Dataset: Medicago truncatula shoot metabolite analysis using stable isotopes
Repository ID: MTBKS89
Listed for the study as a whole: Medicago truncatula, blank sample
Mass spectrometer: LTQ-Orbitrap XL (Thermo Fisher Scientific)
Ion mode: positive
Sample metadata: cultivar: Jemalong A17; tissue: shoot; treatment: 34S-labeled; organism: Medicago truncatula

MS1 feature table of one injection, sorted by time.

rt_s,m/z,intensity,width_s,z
1532,1143.519,4.1e5,9,1
1532,474.233,3.0e5,9,-
1532,191.143,2.6e5,11,-
1532,650.270,2.4e5,9,-
1532,436.218,2.1e5,11,-
1532,989.496,2.0e5,13,1
1532,253.143,1.9e5,11,-
1532,439.196,1.9e5,11,-
1532,550.270,1.8e5,9,-
1532,471.171,1.7e5,11,-
1532,665.282,1.7e5,23,-
1532,271.154,1.6e5,11,-
1532,235.133,1.5e5,9,-
1532,976.484,1.1e5,9,-
1532,207.060,1.1e5,9,-
1532,295.102,9.4e4,9,-
1535,105.091,2.1e5,10,-
1535,223.133,1.1e5,11,-
1535,244.594,9.5e4,15,-
1537,971.449,4.8e5,9,1
1537,459.223,3.9e5,11,1
1539,1127.489,5.6e5,9,1
1539,827.406,5.0e5,9,1
1539,677.353,4.7e5,9,1
1539,592.744,3.3e5,9,2
1539,631.348,3.2e5,9,1
1539,476.249,2.7e5,9,1
1539,649.358,2.0e5,9,1
1539,481.205,1.3e5,9,-
1539,108.163,1.2e5,5,-
1539,124.726,1.2e5,11,-
1539,991.476,1.1e5,9,1
1540,776.330,6.6e5,9,2
1540,980.430,2.1e5,6,2
1540,825.329,1.6e5,9,1
1540,127.039,1.1e5,12,-
1540,1381.665,9.8e4,8,1
1542,231.050,4.6e5,10,1
1542,632.280,4.5e5,6,2
1542,817.407,3.2e5,6,-
1542,447.154,3.1e5,10,1
1542,519.114,2.8e5,10,1
1542,447.163,2.8e5,10,1
1542,391.196,2.7e5,8,1
1542,299.113,1.7e5,10,-
1542,855.353,1.5e5,6,-
1542,484.239,1.5e5,10,-
1542,463.126,1.3e5,12,-
1542,523.348,1.3e5,8,-
1542,195.102,1.2e5,10,-
1542,249.060,1.1e5,17,-
1542,400.149,9.8e4,8,2
1542,462.118,9.7e4,6,-
1543,1149.533,3.4e5,6,1
1543,517.265,1.9e5,8,1
1543,975.517,1.7e5,8,-
1543,1166.560,1.2e5,11,-
1543,825.428,1.2e5,6,-
1545,769.341,3.5e5,7,2
1545,606.348,1.2e5,7,-
1549,651.374,6.7e5,11,1
1549,106.610,4.2e5,11,-
1549,681.385,4.1e5,11,1
1549,945.469,3.9e5,11,1
1549,123.173,3.8e5,14,-
1549,441.160,2.7e5,11,-
1549,279.107,2.4e5,14,-
1549,106.721,2.1e5,11,-
1549,605.368,1.6e5,11,-
1549,977.496,1.6e5,11,1
1552,1110.501,6.3e5,11,2
1552,121.393,4.0e5,14,-
1552,573.203,3.1e5,11,1
1552,941.474,2.9e5,11,1
1552,611.364,2.6e5,18,1
1552,1092.029,2.4e5,9,1
1552,123.284,2.1e5,12,-
1552,1026.008,1.5e5,9,-
1552,411.150,1.4e5,11,-
1552,121.504,1.1e5,9,-
1552,1073.517,1.1e5,19,1
1554,1175.479,1.2e5,14,1
1554,1129.473,1.2e5,14,1
1556,1051.971,1.7e5,10,-
1556,457.207,1.7e5,12,1
1556,460.145,1.3e5,10,-
1556,649.358,1.2e5,14,-
1559,995.446,4.6e5,10,1
1559,506.209,3.7e5,10,2
1559,677.353,3.2e5,10,1
1559,526.722,2.8e5,10,2
1559,827.406,2.6e5,10,1
1559,631.348,1.9e5,10,-
1561,624.229,2.9e5,12,1
1561,607.202,2.1e5,10,1
1561,679.297,2.0e5,12,1
1561,973.500,1.7e5,10,1
1561,359.149,1.7e5,10,-
1561,606.348,1.6e5,10,-
1561,629.184,1.3e5,10,-
1561,305.247,1.3e5,10,-
1561,563.139,1.1e5,10,-
1564,1105.542,4.9e5,10,1
1564,975.516,2.9e5,10,-
1564,674.296,2.2e5,10,2
1566,185.115,2.3e5,14,-
1566,526.228,2.2e5,12,-
1566,329.149,1.5e5,14,1
1566,107.070,1.5e5,14,-
1566,829.182,1.3e5,14,1
1566,180.159,1.0e5,12,-
1568,1043.437,6.2e5,12,1
1568,455.316,5.7e5,12,1
1568,978.458,4.2e5,9,2
1568,540.246,3.9e5,12,2
1568,441.160,3.7e5,9,1
1568,106.721,3.5e5,9,-
1568,992.415,2.3e5,12,1
1568,108.501,2.3e5,12,-
1568,605.368,1.9e5,9,1
1568,647.379,1.8e5,14,1
1568,619.384,1.7e5,12,1
1568,1237.585,1.6e5,12,1
1568,663.374,1.3e5,14,1
1568,1018.522,1.2e5,9,1
1568,108.613,1.2e5,9,-
1568,509.202,1.1e5,9,-
1568,439.321,1.0e5,9,1
1568,461.145,1.0e5,14,-
1568,106.833,9.9e4,9,-
1568,437.305,9.8e4,14,-
1571,519.733,5.8e5,12,2
1573,1001.459,4.0e5,9,1
1573,1018.486,1.5e5,9,-
1575,563.139,4.1e5,11,1
1575,609.348,4.1e5,37,1
1575,989.496,1.1e5,7,-
1577,671.269,2.0e5,14,1
1577,606.348,1.9e5,9,1
1577,551.212,1.5e5,9,-
1577,571.311,1.2e5,11,-
1577,498.223,1.2e5,9,-
1577,143.107,1.1e5,27,-
1577,631.296,1.0e5,11,-
1577,485.311,9.8e4,9,-
1582,1009.461,6.4e5,9,1
1582,109.720,2.6e5,9,-
1582,522.291,2.1e5,9,1
1582,608.241,1.9e5,9,2
1582,527.246,1.9e5,9,-
1582,109.832,1.3e5,9,-
1584,767.385,3.4e5,11,1
1584,975.516,2.6e5,11,-
1584,565.228,1.6e5,9,1
1584,1194.554,1.6e5,16,1
1584,1177.527,1.4e5,11,1
1584,582.255,1.4e5,9,-
1584,1119.522,1.2e5,11,1
1587,663.266,5.5e5,11,1
1587,711.280,3.5e5,9,2
1587,1251.564,2.1e5,9,1
1587,1383.607,1.7e5,11,1
1587,1400.633,1.5e5,9,1
1587,339.107,1.4e5,11,-
1589,483.147,4.2e5,9,1
1589,250.060,1.9e5,9,-
1589,929.438,1.5e5,6,-
1589,443.155,1.5e5,9,-
1589,946.464,1.2e5,9,-
1589,829.458,9.7e4,11,1
1591,707.182,3.6e5,10,1
1591,704.290,2.2e5,8,2
1591,1369.627,1.2e5,8,1
1593,1237.585,2.8e5,10,1
1593,638.269,1.6e5,10,2
1593,1254.611,1.3e5,8,1
1593,1119.558,1.2e5,8,-
1595,664.298,1.3e5,8,1
1595,669.253,1.1e5,10,-
1597,807.308,1.0e5,10,1
1601,249.060,4.8e5,10,1
1601,261.099,4.7e5,10,2
1601,231.050,2.6e5,10,-
1601,521.191,2.6e5,10,1
1601,528.301,1.5e5,10,-
1601,232.078,1.2e5,10,-
1601,127.039,1.2e5,13,-
1601,210.047,9.7e4,6,-
1601,105.018,9.4e4,10,-
1603,767.385,4.4e5,9,1
1603,683.400,3.2e5,9,1
1603,1062.511,2.5e5,9,1
1603,700.426,2.2e5,9,1
1603,521.347,1.6e5,9,-
1603,679.297,1.3e5,19,-
1603,1105.575,1.3e5,13,1
1603,1045.485,1.3e5,9,1
1606,572.248,4.7e5,11,2
1606,1127.524,2.9e5,9,1
1606,122.838,1.6e5,7,-
1606,1122.569,1.5e5,11,1
1606,695.363,1.1e5,9,-
1608,827.442,1.8e5,11,1
1608,973.500,1.5e5,13,-
1610,593.241,5.2e5,9,1
1610,461.199,1.9e5,11,-
1610,527.748,1.8e5,9,2
1610,997.497,1.6e5,9,1
1610,1133.538,1.5e5,18,1
1610,108.391,1.4e5,9,-
1610,271.138,1.2e5,11,-
1610,571.259,1.1e5,11,-
1610,351.128,1.0e5,11,-
1610,305.107,1.0e5,11,-
1610,609.207,9.7e4,9,-
1612,769.161,4.0e5,11,1
1612,582.181,2.8e5,11,1
1612,323.258,2.3e5,11,1
1612,305.247,2.3e5,13,1
1612,724.281,2.2e5,9,1
1612,525.303,2.2e5,11,1
1612,1251.564,1.9e5,11,1
1612,1131.522,1.9e5,9,1
1612,1103.527,1.5e5,11,1
1612,587.137,1.4e5,9,-
1612,645.259,1.3e5,11,2
1612,1148.548,1.3e5,9,1
1612,520.348,1.3e5,9,-
1612,1268.590,1.1e5,9,1
1612,751.208,1.1e5,11,-
1612,287.237,9.5e4,18,-
1614,224.185,4.5e5,11,1
1614,606.348,1.8e5,11,1
1614,589.322,1.6e5,13,1
1614,611.303,1.6e5,27,1
1614,1004.506,1.0e5,11,1
1617,207.159,6.7e5,13,1
1617,501.321,6.0e5,9,1
1617,663.374,4.6e5,9,1
1617,229.141,3.3e5,13,1
1617,252.217,3.0e5,11,-
1617,680.400,2.8e5,9,1
1619,574.270,5.3e5,11,1
1619,665.281,2.7e5,13,1
1619,579.226,1.5e5,16,-
1619,638.269,1.4e5,9,2
1619,563.139,1.1e5,11,-
1621,1119.522,4.9e5,9,1
1621,483.243,3.6e5,16,1
1621,1237.584,2.8e5,11,-
1621,1136.548,2.7e5,11,1
1621,579.238,1.7e5,11,2
1621,987.479,1.5e5,13,-
1623,650.767,3.5e5,9,2
1623,1240.527,2.7e5,9,2
1623,811.411,2.5e5,9,1
1623,649.394,2.1e5,9,1
1623,661.358,1.8e5,11,1
1623,121.057,1.6e5,9,-
1623,615.353,1.5e5,9,-
1623,137.620,1.5e5,9,-
1623,135.729,1.4e5,9,-
1623,781.437,1.2e5,16,-
1623,921.448,1.2e5,9,1
1623,633.363,1.1e5,9,-
1623,789.405,1.0e5,9,-
1623,1108.525,9.9e4,9,-
1626,498.254,1.8e5,11,1
1626,999.443,1.8e5,9,-
1626,463.217,1.3e5,11,-
1626,481.228,1.2e5,16,1
1628,799.171,6.5e5,12,1
1628,571.311,4.0e5,12,1
1628,561.124,3.3e5,9,-
1628,540.197,2.7e5,9,1
1628,1092.558,1.3e5,12,1
1628,417.129,1.2e5,9,-
1628,1122.568,9.5e4,19,-
1630,679.297,6.5e5,10,1
1630,1075.531,6.5e5,10,1
1630,623.264,5.2e5,10,2
1630,1207.574,4.1e5,10,1
1630,1229.555,2.2e5,10,1
1633,973.500,1.1e5,17,-
1635,607.332,5.0e5,14,1
1635,540.265,2.3e5,10,-
1635,773.359,1.8e5,12,-
1635,1131.521,1.6e5,12,1
1635,629.314,1.3e5,14,1
1635,624.359,1.2e5,14,1
1638,769.161,4.1e5,12,1
1638,505.225,3.3e5,10,1
1638,261.099,1.2e5,10,-
1638,184.003,1.1e5,45,-
1640,333.144,1.6e5,10,-
1642,665.389,3.0e5,12,1
1642,439.207,2.7e5,9,1
1642,974.495,2.6e5,12,-
1642,960.516,1.5e5,9,1
1642,979.451,9.5e4,9,-
1645,595.202,3.4e5,12,1
1645,612.229,2.5e5,12,-
1645,829.458,2.0e5,9,1
1645,617.184,9.7e4,9,-
1647,1103.527,4.5e5,9,1
1647,811.411,4.0e5,16,1
1647,661.358,3.6e5,16,1
1647,1120.553,3.1e5,9,1
1647,571.240,2.6e5,9,2
1647,615.353,2.5e5,19,1
1647,649.394,2.4e5,19,1
1647,971.484,2.0e5,12,1
1647,1103.563,1.4e5,12,-
1647,485.326,1.3e5,16,-
1647,1125.509,1.2e5,9,1
1647,750.375,1.1e5,9,-
1647,487.342,1.1e5,12,-
1647,413.181,1.0e5,19,1
1647,1191.579,9.9e4,12,1
1649,633.363,1.8e5,16,1
1649,1235.569,1.4e5,9,1
1649,589.322,1.2e5,36,-
1649,635.379,1.1e5,19,-
1649,1127.457,9.7e4,16,1
1649,637.261,9.4e4,9,2
1652,1108.484,3.5e5,12,2
1652,121.057,2.1e5,9,-
1652,122.949,2.0e5,14,-
1652,921.448,1.6e5,9,1
1652,106.386,1.3e5,14,-
1652,121.169,1.2e5,9,-
1652,789.406,1.2e5,9,1
1652,913.479,1.1e5,19,1
1652,123.060,1.0e5,14,-
1652,439.321,1.0e5,14,1
1654,799.171,2.5e5,14,1
1654,314.138,1.6e5,9,-
1654,863.403,1.1e5,10,-
1656,858.448,2.6e5,10,1
1656,1131.521,1.8e5,12,1
1659,1092.558,5.7e5,12,1
1659,557.243,4.5e5,12,2
1659,943.490,2.8e5,17,1
1659,619.276,2.8e5,17,1
1659,708.286,2.4e5,10,-
1659,1097.514,2.3e5,12,1
1659,439.207,2.3e5,10,1
1661,469.228,2.7e5,12,1
1661,486.254,2.6e5,9,-
1661,491.210,1.3e5,14,1
1664,707.182,4.0e5,9,1
1664,1119.558,3.3e5,9,1
1664,564.251,1.1e5,9,-
1666,305.247,3.4e5,11,1
1666,296.127,2.2e5,9,-
1666,305.133,2.1e5,9,2
1666,438.233,1.7e5,11,-
1668,553.301,4.6e5,11,1
1668,666.239,2.2e5,11,1
1668,347.134,1.7e5,11,-
1668,323.258,1.6e5,11,-
1668,287.237,1.2e5,13,-
1668,443.189,1.2e5,11,-
1668,365.144,1.1e5,9,-
1670,649.395,6.7e5,11,1
1670,633.363,6.0e5,11,1
1670,323.128,4.9e5,11,1
1670,781.437,4.1e5,13,1
1670,485.326,3.3e5,11,1
1670,106.386,2.6e5,11,-
1670,635.379,2.6e5,13,1
1670,108.278,2.4e5,15,-
1670,439.321,2.3e5,11,1
1670,1357.730,2.2e5,11,1
1670,696.395,2.1e5,11,1
1670,1016.506,1.6e5,11,1
1670,421.310,1.5e5,11,1
1670,643.348,1.5e5,11,1
1670,793.401,1.3e5,11,1
1670,106.497,1.3e5,11,-
1670,939.458,1.3e5,11,1
1670,108.389,1.2e5,15,-
1670,1444.715,1.2e5,8,-
1670,1453.228,1.1e5,8,1
1670,789.406,9.7e4,11,1
1672,665.389,4.8e5,13,1
1672,1041.422,2.3e5,15,1
1672,509.368,2.0e5,13,1
1672,677.282,1.4e5,13,1
1672,279.107,1.2e5,15,-
1674,565.192,3.1e5,11,1
1674,649.287,2.1e5,11,1
1674,582.218,1.8e5,11,-
1674,538.182,1.2e5,8,-
1674,749.374,1.1e5,8,1
1676,542.281,5.2e5,9,1
1676,547.236,1.8e5,11,-
1676,525.254,1.6e5,9,-
1676,395.118,1.1e5,9,-
1676,282.104,1.0e5,9,-
